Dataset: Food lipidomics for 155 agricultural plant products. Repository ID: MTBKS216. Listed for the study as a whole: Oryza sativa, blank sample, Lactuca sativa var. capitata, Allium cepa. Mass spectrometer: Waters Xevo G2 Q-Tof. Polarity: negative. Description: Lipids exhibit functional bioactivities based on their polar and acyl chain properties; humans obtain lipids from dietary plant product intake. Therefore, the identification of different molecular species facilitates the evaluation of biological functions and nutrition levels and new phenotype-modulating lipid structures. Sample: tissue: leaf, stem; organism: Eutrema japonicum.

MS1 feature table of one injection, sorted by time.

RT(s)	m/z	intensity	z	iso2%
416	937.532	2.8e2	-	-
416	753.421	2.5e2	-	-
416	109.039	6.2e2	-	-
416	758.460	3.7e2	-	-
416	197.807	4.8e2	-	-
416	545.489	2.2e2	-	-
416	723.506	2.2e2	-	-
417	766.697	2.0e2	-	-
417	1448.958	2.9e2	-	-
417	137.035	1.4e2	-	-
417	144.883	3.8e2	-	-
418	1421.935	4.5e2	-	-
418	583.502	1.6e2	-	-
418	1395.922	3.5e2	-	-
418	780.441	1.9e2	-	-
418	1448.990	2.5e2	-	-
418	320.713	3.5e2	-	-
418	159.974	2.5e2	-	-
419	901.718	2.1e2	-	-
419	146.965	1.5e2	-	-
419	1423.972	3.9e2	-	-
419	1449.979	3.2e2	-	-
419	545.499	1.6e2	-	-
419	767.419	2.8e2	-	-
419	130.038	1.8e2	-	-
419	756.423	1.7e2	-	-
419	754.421	4.4e2	-	-
419	672.459	3.8e2	-	-
419	673.484	2.6e2	-	-
420	1419.912	2.5e2	-	-
420	219.847	1.7e2	-	-
420	795.379	1.5e2	-	-
420	1447.963	3.8e2	-	-
420	195.809	2.7e2	-	-
420	723.499	2.4e2	-	-
420	120.057	2.4e2	-	-
420	1444.929	2.7e2	-	-
420	700.497	2.2e2	-	-
420	322.716	2.0e2	-	-
421	320.715	4.0e2	-	-
421	698.484	3.8e2	-	-
421	769.379	2.5e2	-	-
421	299.201	6.6e2	-	-
421	732.443	3.6e2	-	-
421	822.530	1.6e2	-	-
421	1448.948	4.0e2	-	-
421	197.804	3.3e2	-	-
421	219.846	3.1e2	-	-
421	1421.939	2.6e2	-	-
421	937.541	2.0e2	-	-
421	107.025	1.5e2	-	-
422	1444.907	1.7e2	-	-
422	667.429	1.6e2	-	-
422	322.713	3.9e2	-	-
422	756.441	2.9e2	-	-
422	733.498	1.4e2	-	-
422	1445.957	1.6e2	-	-
423	109.036	2.5e2	-	-
423	121.039	2.2e2	-	-
423	159.974	2.1e2	-	-
423	199.803	3.8e2	-	-
423	101.934	3.1e2	-	-
423	1449.974	2.4e2	-	-
423	1396.951	2.0e2	-	-
423	699.485	3.2e2	-	-
423	951.515	1.6e2	-	-
424	755.426	4.5e2	-	-
424	123.056	2.1e2	-	-
424	758.466	2.4e2	-	-
424	672.484	2.3e2	-	-
425	759.426	2.4e2	-	-
425	200.859	1.6e2	-	-
425	180.841	6.7e2	-	-
426	286.755	1.6e2	-	-
427	221.845	1.7e2	-	-
427	157.932	1.4e2	-	-
427	124.048	2.9e2	-	-
427	320.717	5.3e2	-	-
428	915.738	2.2e2	1	-
428	734.457	2.1e2	-	-
428	182.836	1.5e2	-	-
428	754.418	5.2e2	-	-
428	680.543	4.3e2	1	-
428	680.558	4.8e2	-	-
428	732.447	4.5e2	-	-
429	754.445	2.7e2	-	-
429	694.449	5.3e2	-	-
429	195.811	4.1e2	-	-
429	755.421	1.8e2	-	-
429	545.490	1.5e2	-	-
429	681.563	1.9e2	-	-
429	123.055	1.9e2	-	-
429	121.034	1.6e2	-	-
430	672.469	3.0e2	-	-
430	771.382	1.5e2	-	-
430	941.745	1.5e2	-	-
430	756.440	5.3e2	-	-
430	142.885	2.1e2	-	-
430	574.519	4.5e2	-	-
430	144.880	3.2e2	-	-
